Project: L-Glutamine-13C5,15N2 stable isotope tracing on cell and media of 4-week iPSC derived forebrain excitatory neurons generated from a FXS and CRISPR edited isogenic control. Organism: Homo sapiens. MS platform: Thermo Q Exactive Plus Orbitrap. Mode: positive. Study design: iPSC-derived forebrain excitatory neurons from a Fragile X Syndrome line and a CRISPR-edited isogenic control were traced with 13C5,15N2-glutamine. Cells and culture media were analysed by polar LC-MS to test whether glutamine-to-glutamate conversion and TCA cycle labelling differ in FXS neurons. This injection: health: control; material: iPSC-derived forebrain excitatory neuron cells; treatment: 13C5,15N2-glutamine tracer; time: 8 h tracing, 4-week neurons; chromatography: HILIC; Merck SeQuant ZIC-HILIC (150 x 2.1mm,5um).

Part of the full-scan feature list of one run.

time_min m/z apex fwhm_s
2.30 328.233 1.9e5 9
2.30 206.067 4.6e4 7
2.33 244.191 7.0e5 7
2.33 358.243 3.2e5 9
2.33 74.072 1.3e5 35
2.33 209.138 1.2e5 9
2.33 122.097 1.1e5 38
2.33 266.173 1.1e5 6
2.33 208.133 5.6e4 9
2.33 405.199 5.3e4 7
2.35 388.254 2.4e5 9
2.35 190.090 1.9e5 7
2.35 432.280 1.3e5 9
2.35 144.928 1.0e5 10
2.35 331.130 9.3e4 6
2.35 198.185 9.1e4 7
2.35 196.133 8.5e4 12
2.35 117.091 7.1e4 32
2.35 224.128 6.2e4 7
2.38 462.212 5.7e5 9
2.38 309.148 5.3e5 9
2.38 128.954 3.7e5 10
2.38 417.154 3.7e5 9
2.38 165.031 3.7e5 10
2.38 434.181 2.5e5 9
2.38 314.217 2.4e5 9
2.38 193.144 2.2e5 10
2.38 200.128 2.0e5 13
2.38 297.191 1.9e5 9
2.38 439.137 1.3e5 6
2.38 206.058 1.2e5 9
2.38 265.112 1.1e5 22
2.38 182.058 8.1e4 7
2.38 343.295 7.3e4 7
2.38 208.170 7.1e4 6
2.40 344.228 3.3e5 7
2.40 408.160 1.9e5 9
2.40 251.139 1.3e5 9
2.40 285.124 1.0e5 12
2.40 165.113 6.0e4 6
2.43 186.113 6.0e5 12
2.43 691.187 4.6e5 6
2.43 317.150 2.9e5 7
2.43 171.186 2.4e5 25
2.43 212.165 2.3e5 9
2.43 187.144 1.4e5 25
2.43 396.158 1.3e5 7
2.43 253.165 1.1e5 6
2.43 230.175 9.8e4 16
2.43 327.201 8.4e4 7
2.43 274.165 8.3e4 12
2.43 152.107 7.2e4 36
2.45 180.102 8.2e5 7
2.45 184.061 7.9e5 7
2.45 265.129 6.2e5 7
2.45 478.162 4.3e5 7
2.45 283.175 3.7e5 6
2.45 300.202 2.9e5 9
2.45 460.217 2.8e5 7
2.45 225.999 2.7e5 6
2.45 453.343 2.0e5 7
2.45 158.118 1.9e5 39
2.45 126.092 1.9e5 17
2.45 204.123 9.6e4 19
2.45 216.159 8.5e4 12
2.45 176.093 6.4e4 16
2.45 183.113 6.3e4 10
2.45 177.077 5.6e4 12
2.47 283.165 9.0e5 7
2.47 240.123 8.4e5 7
2.47 550.162 6.4e5 6
2.47 360.134 6.3e5 7
2.47 198.113 6.0e5 9
2.47 261.069 5.8e5 7
2.47 500.185 4.9e5 6
2.47 274.107 4.1e5 6
2.47 402.212 4.0e5 6
2.47 488.182 3.6e5 6
2.47 190.050 3.4e5 14
2.47 628.254 3.2e5 6
2.47 279.134 3.1e5 7
2.47 232.097 2.8e5 6
2.47 340.259 2.8e5 7
2.47 172.097 2.6e5 65
2.47 198.149 2.4e5 6
2.47 174.149 2.2e5 12
2.47 208.046 2.0e5 6
2.47 145.076 1.8e5 13
2.47 201.160 1.5e5 7
2.47 664.159 1.3e5 6
2.47 240.142 1.2e5 12
2.47 238.107 1.2e5 9
2.47 195.088 1.0e5 13
2.47 231.170 9.8e4 6
2.47 140.107 9.3e4 38
2.47 176.107 9.2e4 16
2.47 210.113 8.8e4 20
2.47 89.060 8.4e4 49
2.47 133.086 8.2e4 27
2.47 163.112 7.9e4 13
2.47 230.139 7.7e4 12
2.47 212.128 6.3e4 10
2.47 284.961 5.9e4 20
2.47 132.066 5.8e4 30
2.47 222.098 5.8e4 16
2.47 215.103 5.5e4 41
2.50 611.161 5.1e5 7
2.50 194.081 3.0e5 33
2.50 306.124 2.8e5 14
2.50 282.115 1.8e5 9
2.50 541.166 1.5e5 9
2.50 617.169 1.5e5 19
2.50 338.123 1.4e5 7
2.50 217.064 9.7e4 12
2.50 619.143 9.6e4 12
2.50 228.123 9.3e4 23
2.50 736.277 8.8e4 9
2.50 313.118 8.7e4 12
2.50 140.038 7.8e4 41
2.50 211.108 6.5e4 13
2.50 83.050 6.5e4 14
2.50 213.094 5.8e4 6
2.50 330.191 5.7e4 12
2.52 497.159 4.7e5 13
2.52 452.185 2.6e5 10
2.52 212.091 1.3e5 16
2.52 128.791 1.1e5 10
2.52 272.186 1.0e5 30
2.52 328.296 7.2e4 45
2.52 247.119 6.7e4 12
2.52 178.086 6.5e4 42
2.52 265.155 6.2e4 46
2.55 188.128 3.6e5 49
2.55 758.260 2.0e5 14
2.55 555.123 1.7e5 33
2.55 515.201 1.4e5 26
2.55 146.154 1.0e5 23
2.55 214.099 8.1e4 26
2.55 160.097 7.7e4 45
2.55 142.098 7.7e4 65
2.55 208.097 7.1e4 26
2.55 194.037 7.0e4 9
2.55 168.102 6.9e4 43
2.55 726.256 6.1e4 7
2.55 214.144 4.1e4 13
2.57 142.123 2.0e5 49
2.57 144.048 1.6e5 13
2.57 160.068 1.1e5 16
2.57 229.118 9.9e4 20
2.57 142.061 9.0e4 19
2.57 99.067 7.2e4 43
2.57 128.144 6.3e4 33
2.57 268.177 4.7e4 13
2.59 400.102 8.3e5 45
2.59 748.239 2.5e5 32
2.59 124.076 1.3e5 23
2.59 281.107 1.1e5 13
2.59 100.040 1.0e5 33
2.59 274.128 9.2e4 20
2.59 537.169 8.9e4 16
2.59 173.071 8.6e4 16
2.59 329.062 7.5e4 19
2.59 203.082 6.3e4 16
2.59 200.237 5.7e4 35
2.59 155.093 5.2e4 17
2.62 554.128 3.5e5 23
2.62 182.118 5.8e4 13
2.62 236.164 4.6e4 7
2.62 268.104 4.6e4 26
2.64 130.065 1.0e5 22
2.64 234.185 5.5e4 14
2.64 184.108 4.8e4 17
2.67 100.113 8.5e5 158
2.67 130.123 2.4e5 65
2.67 198.053 1.0e5 13
2.67 167.118 7.2e4 38
2.67 183.113 7.0e4 33
2.67 113.091 5.7e4 29
2.67 343.306 5.0e4 14
2.67 515.221 4.8e4 23
2.67 146.118 4.6e4 7
2.69 181.026 4.3e5 14
2.69 242.284 2.4e5 23
2.69 160.069 1.9e5 14
2.69 222.053 1.5e5 12
2.69 132.081 7.7e4 25
2.69 263.121 7.6e4 41
2.69 76.040 6.7e4 28
2.69 231.149 6.6e4 12
2.69 127.039 6.6e4 20
2.69 301.118 5.7e4 12
2.71 559.134 2.7e5 33
2.71 210.076 1.9e5 20
2.71 122.060 1.5e5 20
2.71 162.058 1.3e5 25
2.71 249.135 1.3e5 29
2.71 228.146 5.4e4 23
2.74 207.107 2.9e5 36
2.74 360.127 7.4e4 16
2.74 255.145 7.2e4 16
2.74 212.106 4.8e4 12
2.74 236.073 4.6e4 13
2.76 138.091 2.4e5 19
2.76 189.132 4.7e4 20
2.79 183.076 2.8e5 14
2.79 196.097 1.1e5 20
2.79 321.087 9.3e4 19
2.79 286.958 5.6e4 17
2.79 215.158 5.3e4 13
2.79 212.087 5.1e4 12
2.79 134.118 5.0e4 20
2.79 116.127 4.1e4 13
2.81 144.928 1.0e5 29
2.81 269.099 5.8e4 26
2.84 150.055 4.1e5 16
2.84 128.954 3.2e5 29
2.84 147.055 2.1e5 19
2.84 182.081 1.1e5 19
2.84 191.093 8.1e4 126
2.84 237.134 5.0e4 13
2.84 185.129 5.0e4 20
2.84 129.055 4.8e4 12
2.86 175.087 1.3e5 19
2.86 207.142 1.1e5 23
2.86 189.114 4.6e4 12
2.88 151.096 4.1e5 20
2.88 220.010 1.0e5 26
2.88 405.199 4.1e4 12
2.88 239.128 4.1e4 9
2.91 150.128 5.6e4 9
2.91 531.408 5.2e4 10
2.91 167.154 5.1e4 14
2.91 158.165 5.1e4 23
2.91 187.098 5.0e4 16
2.91 133.086 4.8e4 9
2.91 162.103 4.7e4 28
2.91 537.169 4.2e4 13
2.93 121.076 9.9e4 124
2.93 182.093 9.0e4 72
2.93 209.103 8.3e4 28
2.93 163.112 5.4e4 22
2.93 203.082 5.1e4 10
2.93 226.180 5.0e4 20
2.93 268.177 4.9e4 7
2.93 369.428 4.4e4 13
2.93 298.097 3.8e4 10
2.96 224.114 8.1e5 19
2.96 161.071 5.1e5 13
2.96 269.150 2.1e5 40
2.96 154.072 1.3e5 25
2.96 146.118 6.8e4 14
2.96 133.076 6.6e4 30
2.96 186.222 5.2e4 19
2.96 286.310 4.5e4 22
2.96 156.150 3.4e4 16
2.98 181.108 6.6e5 20
3.00 250.107 8.2e4 33
3.00 159.100 6.7e4 26
3.00 235.137 6.4e4 35
3.00 208.170 3.9e4 12
3.03 246.134 1.7e5 32
3.03 265.130 8.7e4 30
3.03 87.045 5.5e4 13
3.05 216.123 3.8e5 33
3.05 143.118 8.4e4 98
3.05 262.129 6.5e4 28
3.05 155.107 5.9e4 10
3.05 211.108 5.0e4 23
3.05 222.099 4.9e4 17
3.08 146.060 8.7e5 7
3.08 124.052 2.3e5 4
3.08 619.143 6.0e4 13
3.08 234.185 5.5e4 26
3.08 232.119 4.7e4 12
3.10 135.092 8.5e4 69
3.10 195.088 5.7e4 19
3.12 234.134 5.6e5 32
3.12 157.170 5.5e5 33
3.12 218.175 1.4e5 22
3.12 228.123 9.0e4 26
3.12 663.453 8.7e4 49
3.12 180.113 7.1e4 22
3.12 540.151 6.5e4 29
3.12 192.077 5.6e4 14
3.12 340.394 4.4e4 10
3.12 240.142 4.3e4 14
3.15 425.138 7.6e5 26
3.15 279.091 7.1e5 19
3.15 208.154 6.9e5 23
3.15 175.058 4.8e5 23
3.15 358.091 4.2e5 43
3.15 399.027 2.1e5 22
3.15 236.129 1.3e5 25
3.15 550.628 8.6e4 104
3.15 212.091 8.3e4 10
3.15 228.146 8.2e4 49
3.15 913.187 7.1e4 12
3.15 257.149 6.6e4 27
3.17 80.050 8.2e5 14
3.17 137.107 1.1e5 71
3.17 193.109 1.0e5 111
3.17 152.107 8.6e4 72
3.17 184.108 6.3e4 20
3.17 415.001 6.3e4 13
3.17 187.144 6.2e4 59
3.17 220.119 3.7e4 16
3.20 119.061 5.3e5 14
3.20 456.126 1.4e5 39
3.20 120.048 1.4e5 13
3.20 189.066 1.1e5 20
3.20 198.128 1.0e5 45
3.20 236.165 8.4e4 20
3.20 200.128 7.4e4 26
3.20 115.051 7.4e4 84
3.20 206.067 6.3e4 61
3.20 116.127 4.8e4 12
3.20 183.149 4.4e4 20
3.22 226.107 1.9e5 45
3.22 153.077 9.1e4 154
3.22 453.343 6.4e4 22
3.22 133.076 6.1e4 41
3.22 112.040 5.9e4 84
3.22 99.075 5.4e4 35
3.22 254.175 5.2e4 13
3.22 105.070 4.9e4 43
3.24 164.082 9.1e5 14
3.24 100.113 8.8e5 43
3.24 123.065 4.1e5 12
3.24 96.045 3.8e5 19
3.24 138.055 2.9e5 16
3.24 170.118 2.7e5 49
3.24 123.099 2.3e5 14
3.24 237.135 2.2e5 19
3.24 79.042 1.9e5 19
3.24 426.141 1.7e5 26
3.24 199.054 9.1e4 25
3.24 207.124 6.2e4 56
3.24 238.107 6.1e4 10
3.27 123.045 2.3e5 12
3.27 205.064 2.1e5 20
3.27 611.161 1.7e5 14
3.27 123.071 1.6e5 10
3.27 576.204 1.6e5 12
3.27 165.077 1.1e5 65
3.27 447.119 1.0e5 23
3.27 235.119 9.3e4 17
3.27 133.097 7.3e4 85
3.27 185.129 7.0e4 39
3.27 227.103 6.6e4 22
3.27 288.108 5.9e4 14
3.27 167.118 5.8e4 35
3.27 168.102 5.8e4 32
3.27 200.237 5.7e4 33
3.27 212.165 5.7e4 43
3.29 140.071 1.7e5 17
3.29 124.112 9.9e4 131
3.29 315.112 8.4e4 26
3.29 398.232 7.8e4 133
3.29 176.118 7.3e4 23
3.29 89.055 7.3e4 81
3.29 343.307 6.0e4 51
3.29 220.097 5.9e4 17
3.29 186.222 5.7e4 30
3.29 184.133 5.7e4 39
3.32 97.040 9.1e5 14
3.32 595.187 8.9e5 17
3.32 370.140 6.3e5 35
3.32 123.061 6.2e5 13
3.32 168.090 3.3e5 16
3.32 123.063 3.0e5 16
3.32 123.012 1.2e5 9
3.32 402.212 1.2e5 14
3.32 85.040 7.3e4 107
3.32 218.103 6.5e4 58
3.32 111.067 5.7e4 39
3.34 113.071 4.2e5 221
3.34 277.118 3.8e5 25
3.34 139.098 3.4e5 19
3.34 166.050 3.1e5 16
3.34 174.113 3.1e5 23
3.34 128.107 1.9e5 39
3.34 163.098 1.9e5 150
3.34 617.169 1.6e5 14
3.34 217.010 1.4e5 20
3.34 220.108 1.3e5 26
3.34 259.108 1.2e5 23
3.34 290.102 1.1e5 26
3.34 639.151 8.0e4 12
3.34 128.144 6.3e4 90
3.34 155.107 5.4e4 29
3.34 189.113 5.2e4 9
3.34 186.076 4.7e4 9
3.36 250.093 2.2e5 17
3.36 70.049 6.7e4 6
3.36 142.061 5.1e4 32
3.39 126.066 8.4e5 19
3.39 144.066 6.3e5 26
3.39 438.206 1.6e5 25
3.39 229.119 5.0e4 16
3.39 211.181 4.7e4 30
